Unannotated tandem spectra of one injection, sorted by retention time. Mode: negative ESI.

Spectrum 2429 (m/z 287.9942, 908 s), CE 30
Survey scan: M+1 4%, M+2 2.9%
20-100%: 59.014 | 5-20%: 227.974	203.973	158.939

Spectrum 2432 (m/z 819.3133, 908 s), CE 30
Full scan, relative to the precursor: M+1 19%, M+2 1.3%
20-100%: 59.014 | 5-20%: 745.554	282.253	281.248	255.233	97.034	97.027	60.017 | 0-5%: 256.236

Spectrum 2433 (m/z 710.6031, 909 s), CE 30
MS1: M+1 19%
20-100%: 650.640	59.014 | 5-20%: 394.398	393.394	392.390	61.988	60.017 | 0-5%: 97.031

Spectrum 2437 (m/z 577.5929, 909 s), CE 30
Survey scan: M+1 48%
20-100%: 577.593 | 0-5%: 360.954	97.029	84.930	79.886	64.920

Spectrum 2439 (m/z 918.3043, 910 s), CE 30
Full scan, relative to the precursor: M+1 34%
20-100%: 844.697	312.290	255.232	97.031 | 5-20%: 721.691	651.706	551.416	367.353	365.340	295.759	254.093	253.738	170.928

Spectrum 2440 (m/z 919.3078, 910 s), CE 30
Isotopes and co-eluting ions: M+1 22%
20-100%: 845.702	623.307	381.377	366.348	362.332	313.294	201.148	201.125	97.030 | 5-20%: 910.725	530.790	483.072	413.033	228.760

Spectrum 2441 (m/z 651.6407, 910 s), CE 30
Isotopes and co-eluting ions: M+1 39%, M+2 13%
20-100%: 59.014 | 0-5%: 232.977

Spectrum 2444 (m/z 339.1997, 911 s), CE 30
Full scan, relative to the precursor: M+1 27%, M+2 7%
20-100%: 339.200 | 0-5%: 261.751	201.833	183.012	115.024	97.033	97.027	59.014

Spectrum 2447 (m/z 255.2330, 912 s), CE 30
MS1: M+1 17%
20-100%: 255.233 | 0-5%: 255.289	255.178

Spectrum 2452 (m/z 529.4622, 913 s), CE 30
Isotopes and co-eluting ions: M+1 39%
20-100%: 529.461	97.031 | 5-20%: 202.854 | 0-5%: 206.948	202.831	188.894	108.974

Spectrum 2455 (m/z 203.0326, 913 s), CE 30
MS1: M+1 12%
20-100%: 121.030

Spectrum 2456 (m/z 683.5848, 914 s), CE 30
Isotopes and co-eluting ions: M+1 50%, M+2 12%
20-100%: 97.033	59.014 | 5-20%: 97.026	61.988 | 0-5%: 618.128	263.710	255.840	231.876	215.914	143.976	88.953	58.942

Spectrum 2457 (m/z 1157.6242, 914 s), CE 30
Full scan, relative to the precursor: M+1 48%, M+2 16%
20-100%: 312.291 | 5-20%: 392.977 | 0-5%: 281.249	97.031

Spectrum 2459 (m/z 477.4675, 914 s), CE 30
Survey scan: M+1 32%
20-100%: 477.468 | 5-20%: 53.054 | 0-5%: 405.030	376.303	330.188	297.237	201.086	201.062	97.029	80.996	64.988	59.014

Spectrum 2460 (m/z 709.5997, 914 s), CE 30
20-100%: 649.633	59.014 | 5-20%: 393.394	392.389	97.029	61.988 | 0-5%: 237.223

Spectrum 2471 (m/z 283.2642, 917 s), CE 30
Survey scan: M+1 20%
20-100%: 283.264 | 0-5%: 283.330

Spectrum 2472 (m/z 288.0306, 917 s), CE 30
20-100%: 59.014 | 5-20%: 227.973	203.973	158.939 | 0-5%: 97.031

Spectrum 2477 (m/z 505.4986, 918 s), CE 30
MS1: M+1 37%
20-100%: 505.499 | 0-5%: 349.788	97.032	97.027	79.042

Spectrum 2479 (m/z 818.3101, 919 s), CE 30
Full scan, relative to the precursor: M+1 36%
20-100%: 59.014 | 5-20%: 281.249	255.233 | 0-5%: 744.556	312.290

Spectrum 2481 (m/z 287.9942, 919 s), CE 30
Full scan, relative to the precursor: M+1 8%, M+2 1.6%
20-100%: 59.014 | 5-20%: 227.973	203.974	158.939

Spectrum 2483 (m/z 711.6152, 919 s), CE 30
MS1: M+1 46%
20-100%: 59.014 | 5-20%: 61.988 | 0-5%: 97.034

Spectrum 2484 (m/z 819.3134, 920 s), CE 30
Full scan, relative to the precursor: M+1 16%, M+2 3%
20-100%: 59.014 | 5-20%: 745.556	282.252	281.248	256.236	255.233	97.029	60.017 | 0-5%: 782.939	768.848	748.196	706.557	702.153	477.127

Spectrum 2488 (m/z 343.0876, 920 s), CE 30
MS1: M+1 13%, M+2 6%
20-100%: 241.056	59.014 | 5-20%: 241.020	97.028 | 0-5%: 97.034

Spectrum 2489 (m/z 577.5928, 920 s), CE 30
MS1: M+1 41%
20-100%: 577.594 | 5-20%: 494.452	447.887	231.989	193.011	175.202	97.028

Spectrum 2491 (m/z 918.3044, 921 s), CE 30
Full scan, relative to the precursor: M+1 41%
20-100%: 844.712	395.391	367.360	312.291	255.233	97.031 | 5-20%: 872.164	520.866	429.307	234.961

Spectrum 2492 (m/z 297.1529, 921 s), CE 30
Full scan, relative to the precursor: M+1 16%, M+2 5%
20-100%: 297.153 | 5-20%: 97.033 | 0-5%: 264.985	184.020	183.012	149.010	113.905	109.129	98.926	97.026	61.049	59.014

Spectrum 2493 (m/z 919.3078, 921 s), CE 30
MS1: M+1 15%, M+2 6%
20-100%: 662.425	395.390	367.358	348.130	312.287	105.902	97.035	97.029	65.991

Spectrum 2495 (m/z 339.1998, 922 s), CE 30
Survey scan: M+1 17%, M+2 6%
20-100%: 339.200 | 0-5%: 240.863	183.012	160.888	97.034	97.028	84.060	84.035	72.941	64.966	62.001

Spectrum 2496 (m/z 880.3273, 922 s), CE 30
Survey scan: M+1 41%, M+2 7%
20-100%: 121.029	97.031 | 5-20%: 541.265	281.248	255.233	202.070 | 0-5%: 736.539	365.012	354.699

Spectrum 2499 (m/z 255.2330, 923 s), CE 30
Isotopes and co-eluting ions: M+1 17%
20-100%: 255.233 | 0-5%: 255.189	255.178

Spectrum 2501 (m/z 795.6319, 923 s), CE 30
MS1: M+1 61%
20-100%: 735.607	720.587	641.093	97.032	59.014

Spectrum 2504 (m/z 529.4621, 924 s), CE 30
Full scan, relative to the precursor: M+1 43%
20-100%: 529.461	97.032 | 5-20%: 371.459	226.883	201.835 | 0-5%: 220.252

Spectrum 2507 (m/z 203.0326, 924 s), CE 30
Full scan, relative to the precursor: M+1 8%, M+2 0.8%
20-100%: 121.030

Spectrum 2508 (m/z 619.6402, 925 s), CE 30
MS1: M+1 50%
20-100%: 619.641 | 5-20%: 591.219	97.031 | 0-5%: 330.796	209.199	167.987	59.014

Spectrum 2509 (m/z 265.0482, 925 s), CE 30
20-100%: 121.030	96.960 | 5-20%: 265.048

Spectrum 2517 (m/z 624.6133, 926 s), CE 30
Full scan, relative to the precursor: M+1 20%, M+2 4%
20-100%: 59.014 | 5-20%: 310.019	290.040	221.745	97.028	60.017

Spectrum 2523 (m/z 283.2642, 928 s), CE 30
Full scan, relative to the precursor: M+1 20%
20-100%: 283.264 | 0-5%: 72.291

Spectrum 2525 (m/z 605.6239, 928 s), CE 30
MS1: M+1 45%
20-100%: 605.624 | 5-20%: 467.113	97.029	83.941

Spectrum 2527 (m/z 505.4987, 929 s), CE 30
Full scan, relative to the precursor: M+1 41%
20-100%: 505.499 | 0-5%: 493.080	424.684	404.819	219.245	144.918	97.035	97.028	50.043

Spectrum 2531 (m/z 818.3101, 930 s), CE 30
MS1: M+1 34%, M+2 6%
20-100%: 59.014 | 5-20%: 744.552	312.291	281.249	255.232

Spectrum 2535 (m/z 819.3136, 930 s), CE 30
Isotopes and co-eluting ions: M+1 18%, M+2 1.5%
20-100%: 97.028	59.014 | 5-20%: 282.253	281.250	255.233	61.988	60.017 | 0-5%: 379.380	334.282	129.898

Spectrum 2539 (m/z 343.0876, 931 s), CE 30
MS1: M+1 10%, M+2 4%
20-100%: 241.057	59.014 | 5-20%: 241.019 | 0-5%: 199.046	72.962

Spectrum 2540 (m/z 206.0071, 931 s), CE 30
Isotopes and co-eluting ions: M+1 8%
20-100%: 61.988 | 5-20%: 71.905

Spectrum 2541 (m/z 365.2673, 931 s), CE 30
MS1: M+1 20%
20-100%: 365.269	283.264 | 5-20%: 255.233	59.014

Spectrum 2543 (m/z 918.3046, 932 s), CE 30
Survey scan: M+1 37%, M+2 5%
20-100%: 844.722	372.380	367.357	312.292	97.029	68.939 | 5-20%: 618.990	120.006

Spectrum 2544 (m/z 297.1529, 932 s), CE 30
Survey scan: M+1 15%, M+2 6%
20-100%: 297.153 | 0-5%: 242.745	183.012	149.010	97.031	62.016

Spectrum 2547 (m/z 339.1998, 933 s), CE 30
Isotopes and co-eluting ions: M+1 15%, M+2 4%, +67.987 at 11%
20-100%: 339.200 | 5-20%: 97.031 | 0-5%: 297.897	236.089	201.853	201.834	183.012	178.871	163.113	154.057	125.868

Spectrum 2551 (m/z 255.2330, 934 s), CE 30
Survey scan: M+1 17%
20-100%: 255.233 | 0-5%: 255.289	255.178

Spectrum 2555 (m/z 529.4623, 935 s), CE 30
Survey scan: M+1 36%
20-100%: 529.461	97.034	97.027 | 5-20%: 283.265	181.229	173.022	81.087

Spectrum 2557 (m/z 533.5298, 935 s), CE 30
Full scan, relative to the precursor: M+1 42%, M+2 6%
20-100%: 533.530 | 5-20%: 97.032 | 0-5%: 379.816	198.152	152.020	132.104

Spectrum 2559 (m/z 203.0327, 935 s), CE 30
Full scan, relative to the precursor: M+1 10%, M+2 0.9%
20-100%: 121.030

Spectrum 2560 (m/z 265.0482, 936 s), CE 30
20-100%: 121.030	96.960 | 0-5%: 97.033

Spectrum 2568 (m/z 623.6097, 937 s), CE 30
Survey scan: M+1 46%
20-100%: 244.976	232.975	201.920	97.034	97.028	59.014 | 5-20%: 188.951	164.839	111.105	76.012	71.942

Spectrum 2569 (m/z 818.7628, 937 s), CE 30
20-100%: 59.014 | 5-20%: 281.248	255.233	239.237 | 0-5%: 744.559	312.292

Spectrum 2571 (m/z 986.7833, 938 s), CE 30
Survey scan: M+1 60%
20-100%: 912.743	449.434	423.421	421.407	281.249	255.234	227.202 | 5-20%: 878.998	634.995	526.684	477.468	403.458	395.390	309.280	283.265	224.070	97.032	78.959

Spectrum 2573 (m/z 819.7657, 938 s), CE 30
20-100%: 59.014 | 5-20%: 282.252	281.249	255.232	60.017 | 0-5%: 745.557	239.238

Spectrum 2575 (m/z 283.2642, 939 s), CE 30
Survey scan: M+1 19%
20-100%: 283.264 | 0-5%: 72.032	72.028

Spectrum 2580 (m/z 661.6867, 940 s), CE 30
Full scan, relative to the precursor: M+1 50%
20-100%: 661.687 | 5-20%: 591.468	334.735	301.839	97.033	97.028 | 0-5%: 242.990	163.122	56.038

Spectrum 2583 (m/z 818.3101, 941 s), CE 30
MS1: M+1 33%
20-100%: 59.014 | 5-20%: 281.248	255.234 | 0-5%: 239.238

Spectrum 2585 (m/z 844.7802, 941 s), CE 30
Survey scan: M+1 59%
20-100%: 281.249	59.014 | 5-20%: 784.760	770.574	699.927	367.359	218.901	97.028	78.959

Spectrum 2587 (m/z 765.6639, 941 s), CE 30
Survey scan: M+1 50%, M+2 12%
20-100%: 59.014 | 5-20%: 201.828	97.034	97.028

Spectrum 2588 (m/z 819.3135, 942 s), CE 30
20-100%: 59.014 | 5-20%: 759.736	282.252	281.248	255.233	97.033	97.026

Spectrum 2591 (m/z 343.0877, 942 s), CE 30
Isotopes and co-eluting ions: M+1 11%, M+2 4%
20-100%: 59.014 | 5-20%: 241.056	241.021	72.961 | 0-5%: 283.265	199.046

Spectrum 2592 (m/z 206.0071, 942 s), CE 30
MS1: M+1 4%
20-100%: 61.988 | 0-5%: 71.907

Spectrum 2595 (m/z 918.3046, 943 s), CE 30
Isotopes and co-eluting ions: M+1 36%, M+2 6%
20-100%: 367.360	312.291	273.328	240.927	234.736	201.227	112.879	97.029	93.109	86.892	67.957

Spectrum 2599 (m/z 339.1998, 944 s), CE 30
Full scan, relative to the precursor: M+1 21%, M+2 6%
20-100%: 339.200 | 0-5%: 257.239	225.253	187.930	184.842	183.012	163.112	97.030

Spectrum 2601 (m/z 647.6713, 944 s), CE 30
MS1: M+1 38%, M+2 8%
20-100%: 647.671 | 5-20%: 529.225	255.233	185.791	175.091	142.031	120.897	97.030

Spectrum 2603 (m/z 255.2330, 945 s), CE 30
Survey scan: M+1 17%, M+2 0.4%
20-100%: 255.233 | 0-5%: 255.289	255.178

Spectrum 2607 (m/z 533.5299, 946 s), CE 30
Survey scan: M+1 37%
20-100%: 533.531 | 5-20%: 422.154	341.749	275.824	233.953	97.032 | 0-5%: 400.264

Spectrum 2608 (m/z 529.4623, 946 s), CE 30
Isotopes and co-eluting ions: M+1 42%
20-100%: 529.463 | 5-20%: 398.002	396.829	113.093	97.033	83.093

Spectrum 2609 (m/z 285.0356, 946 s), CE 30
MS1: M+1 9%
20-100%: 203.033	121.030 | 5-20%: 141.017	59.014 | 0-5%: 97.031

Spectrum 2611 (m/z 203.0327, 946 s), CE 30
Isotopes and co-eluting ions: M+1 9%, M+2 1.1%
20-100%: 121.030

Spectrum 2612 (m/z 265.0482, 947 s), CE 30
20-100%: 121.030	96.960 | 0-5%: 265.049

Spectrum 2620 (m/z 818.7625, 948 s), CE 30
20-100%: 281.249	59.014 | 5-20%: 744.555	255.233	97.027 | 0-5%: 312.291

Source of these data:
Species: Mus musculus
Mass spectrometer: Thermo Q Exactive Plus Orbitrap
This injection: time: 48 hours after transfection; method: negative ionization, reversed phase lipidomics; strain: N2A Piezo1 knockout cell line; material: Neuro2A cells; chromatography: Reversed phase; Agilent InfinityLab Poroshell 120 EC-C18 (100 x 3mm,2.7um)
Study: Analysis of lipid profiles of N2A-Pz1-KO cells expressing tdTOMATO-vector (mock), TMEM120A, or TMEM120B
Accession: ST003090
